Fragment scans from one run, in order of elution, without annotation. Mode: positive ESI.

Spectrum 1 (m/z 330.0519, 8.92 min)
mz,intensity
289.0233,4
307.0355,63
325.0461,100
330.0514,15

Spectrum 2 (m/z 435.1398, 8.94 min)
mz,intensity
351.0717,3
369.0818,10
371.0958,3
387.0928,2
389.1078,28
394.1116,8
407.1187,100
412.1238,71
430.1346,50
435.1396,9

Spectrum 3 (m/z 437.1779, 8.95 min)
mz,intensity
218.0600,18
219.0676,43
232.0755,40
233.0827,12
274.1230,11
353.0726,10
391.1049,16
409.1173,80
414.1230,51
432.1339,100

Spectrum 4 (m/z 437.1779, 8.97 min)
mz,intensity
218.0595,16
219.0671,36
232.0749,31
233.0831,12
311.0227,8
391.1082,15
408.1189,8
409.1168,81
414.1226,50
432.1338,100

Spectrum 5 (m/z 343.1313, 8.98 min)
mz,intensity
58.0533,2
95.0157,2
133.0645,13
156.8616,2
253.0424,2
282.2785,29
297.0844,2
326.3058,4
341.0552,3
343.1308,100

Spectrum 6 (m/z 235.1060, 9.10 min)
mz,intensity
111.0534,17
151.0388,45
235.1058,100

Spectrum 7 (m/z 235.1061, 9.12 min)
mz,intensity
111.0534,17
151.0388,45
235.1059,100

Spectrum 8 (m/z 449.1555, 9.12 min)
mz,intensity
299.0014,9
313.0190,5
317.0131,5
327.0343,7
383.0972,13
403.1217,23
408.1288,13
421.1335,85
426.1389,100
444.1498,98

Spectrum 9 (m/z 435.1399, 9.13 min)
mz,intensity
146.1180,5
207.1331,5
207.9425,5
242.8654,5
369.0797,16
377.2275,7
389.1076,30
407.1185,100
412.1249,38
430.1335,30

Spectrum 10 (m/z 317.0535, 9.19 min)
mz,intensity
75.9419,1
147.0651,1
159.0646,2
185.0274,1
217.1050,2
220.1244,2
233.0678,1
257.0849,1
270.8593,1
317.0535,100

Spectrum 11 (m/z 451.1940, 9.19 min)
mz,intensity
119.8801,6
246.0898,9
247.0982,6
330.1084,6
348.1818,13
385.0928,6
408.1663,9
423.1341,40
428.1405,48
446.1494,100

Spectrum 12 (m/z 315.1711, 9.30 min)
mz,intensity
114.9612,4
115.9674,2
153.1023,4
154.1085,47
155.1121,4
170.0856,88
171.0892,7
181.0866,2
186.1649,4
315.1709,100

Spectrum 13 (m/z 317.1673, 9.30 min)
mz,intensity
116.9571,2
153.1020,3
154.1084,32
155.1121,3
156.1146,3
170.0855,12
171.0891,5
172.0811,51
186.1648,3
317.1681,100

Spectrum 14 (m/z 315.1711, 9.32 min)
mz,intensity
114.9612,3
153.1022,3
154.1085,32
170.0856,64
181.0866,2
186.1649,3
315.1709,100

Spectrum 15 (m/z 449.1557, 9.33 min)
mz,intensity
257.0625,2
365.0873,3
383.0968,6
385.1104,3
403.1228,20
408.1270,13
421.1339,85
426.1390,100
444.1497,87
449.1544,14

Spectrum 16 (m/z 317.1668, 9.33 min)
mz,intensity
116.9569,2
153.1021,3
154.1084,33
155.1123,3
156.1144,2
170.0856,12
171.0892,4
172.0812,51
186.1649,3
317.1678,100

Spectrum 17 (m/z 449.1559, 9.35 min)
mz,intensity
365.0866,3
383.0969,8
385.1115,2
403.1231,21
408.1271,10
421.1343,100
426.1394,81
444.1501,73
445.1547,2
449.1548,11

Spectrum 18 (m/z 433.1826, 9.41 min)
mz,intensity
163.0755,14
283.1518,14
313.1627,24
343.1740,14
345.2755,52
373.1835,27
403.1925,25
405.1602,48
415.2729,100
423.1713,24

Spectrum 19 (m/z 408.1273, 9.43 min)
mz,intensity
365.0868,9
367.0980,8
379.0879,10
381.0809,20
383.0968,100
385.1083,8
393.1025,9
401.1079,21
403.1225,86
406.1129,9

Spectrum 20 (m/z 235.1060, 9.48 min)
mz,intensity
111.0533,17
151.0387,50
235.1058,100

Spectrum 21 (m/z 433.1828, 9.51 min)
mz,intensity
127.1227,11
193.0540,8
199.0737,15
313.1603,17
343.1704,18
345.2755,31
373.1823,21
375.2497,19
403.1940,20
415.2733,100

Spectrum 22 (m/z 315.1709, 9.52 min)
mz,intensity
114.9609,3
153.1021,3
154.1082,33
170.0853,62
181.0865,1
186.1646,3
283.1144,1
315.1703,100

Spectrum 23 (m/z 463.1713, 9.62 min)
mz,intensity
373.1844,3
379.0998,3
397.1126,13
415.1229,3
417.1367,21
422.1413,9
433.2019,3
435.1491,100
440.1543,50
458.1651,59

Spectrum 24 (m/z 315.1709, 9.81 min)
mz,intensity
114.9610,5
115.9675,2
153.1018,5
154.1082,51
170.0853,100
181.0867,3
186.1646,5
283.1152,2
315.1704,99

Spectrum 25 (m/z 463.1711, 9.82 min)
mz,intensity
379.1019,3
381.1149,2
397.1124,11
415.1234,2
417.1385,22
422.1426,6
435.1497,100
440.1546,56
458.1655,47
463.1707,10

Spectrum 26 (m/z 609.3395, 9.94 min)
mz,intensity
609.3391,100

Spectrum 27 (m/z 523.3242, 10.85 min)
mz,intensity
159.0649,6
181.0468,7
365.2655,28
366.2685,5
381.2991,17
382.3023,3
403.2811,19
463.3022,100
464.3054,20
523.3165,54

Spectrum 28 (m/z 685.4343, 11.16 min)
mz,intensity
670.4058,1
685.4337,100

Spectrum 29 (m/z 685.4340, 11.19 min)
mz,intensity
670.4059,1
685.4340,100

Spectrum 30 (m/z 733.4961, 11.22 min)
mz,intensity
69.0444,100
70.0478,16
169.0464,12
238.0967,4
407.7202,5
477.3159,6
484.3687,4
497.2687,4
551.3056,5
553.5257,4

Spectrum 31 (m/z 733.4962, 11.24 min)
mz,intensity
69.0451,100
70.0485,17
169.0468,10
257.8045,4
460.9819,5
463.3012,5
477.3146,4
505.3510,6
565.5096,4
641.8608,6

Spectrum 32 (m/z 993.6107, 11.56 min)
mz,intensity
313.2377,7
401.2173,4
481.2763,15
535.3224,13
681.3787,9
735.4138,4
777.4182,2
865.6234,2
881.4706,3
993.6080,100

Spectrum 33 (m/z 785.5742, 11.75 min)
mz,intensity
57.0148,2
115.0292,2
150.8667,2
153.0828,2
183.9296,2
227.7421,2
344.6741,2
558.5953,2
621.6452,2
785.5726,100

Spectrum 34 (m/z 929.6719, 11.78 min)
mz,intensity
129.9593,2
146.0470,2
180.9554,2
227.1998,15
228.2040,5
272.9102,2
459.0234,3
572.1193,2
861.2217,2
929.6699,100

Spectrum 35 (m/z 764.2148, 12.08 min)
mz,intensity
91.0571,42
167.0550,57
169.0518,35
299.0615,34
301.0588,100
302.0600,52
303.0557,54
361.0255,57
362.0255,41
363.0232,48

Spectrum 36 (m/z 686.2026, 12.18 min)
mz,intensity
91.0570,50
167.0552,39
225.0427,30
239.0946,53
299.0615,29
355.0692,31
357.0677,30
359.0277,92
360.0285,51
361.0261,100

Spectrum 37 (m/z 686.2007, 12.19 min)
mz,intensity
91.0570,45
167.0552,35
225.0427,32
239.0946,45
299.0612,22
355.0692,28
357.0678,31
359.0276,81
360.0281,48
361.0256,100

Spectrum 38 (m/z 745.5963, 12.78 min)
mz,intensity
195.0992,58
268.9791,14
272.9716,11
325.0780,21
339.0951,12
467.3740,30
489.3538,100
551.5024,27
573.4866,11
745.5991,93

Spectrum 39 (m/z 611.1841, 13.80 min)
mz,intensity
91.0571,41
167.0544,28
239.0947,65
240.0954,33
285.0074,24
299.0619,37
300.0622,42
355.0692,75
356.0701,100
419.9935,21

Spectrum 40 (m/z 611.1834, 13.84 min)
mz,intensity
91.0570,51
167.0543,33
239.0939,74
240.0954,30
285.0086,34
299.0616,52
300.0631,58
355.0700,61
356.0695,100
419.9951,26

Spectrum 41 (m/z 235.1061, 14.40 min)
mz,intensity
111.0533,19
113.9629,4
131.9742,6
151.0388,47
154.9899,1
207.0537,1
211.9281,1
224.9280,3
229.9261,3
235.1058,100

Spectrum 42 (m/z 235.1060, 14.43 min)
mz,intensity
111.0533,18
113.9636,3
131.9741,5
151.0388,49
154.9899,1
207.0297,2
211.9275,1
224.9263,2
229.9273,4
235.1059,100

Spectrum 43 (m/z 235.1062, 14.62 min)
mz,intensity
111.0534,16
113.9635,3
131.9738,4
151.0389,46
154.9900,1
207.0537,1
211.9289,1
224.9255,1
229.9264,3
235.1060,100

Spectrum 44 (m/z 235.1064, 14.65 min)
mz,intensity
111.0533,17
113.9633,3
131.9740,4
151.0388,46
207.0303,2
207.0526,1
211.9292,1
224.9268,2
229.9270,3
235.1058,100

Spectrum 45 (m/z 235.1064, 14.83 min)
mz,intensity
111.0533,17
113.9636,2
131.9740,4
151.0389,49
182.9143,1
224.9275,2
229.9265,4
235.1059,100

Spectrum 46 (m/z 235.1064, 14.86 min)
mz,intensity
111.0533,18
113.9636,3
131.9738,4
151.0388,50
224.9274,1
229.9265,3
235.1058,100

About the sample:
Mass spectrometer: LTQ Orbitrap Elite
Run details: method: LC-MS/MS positive mode, LTQ Orbitrap Elite; run type: blank
Project: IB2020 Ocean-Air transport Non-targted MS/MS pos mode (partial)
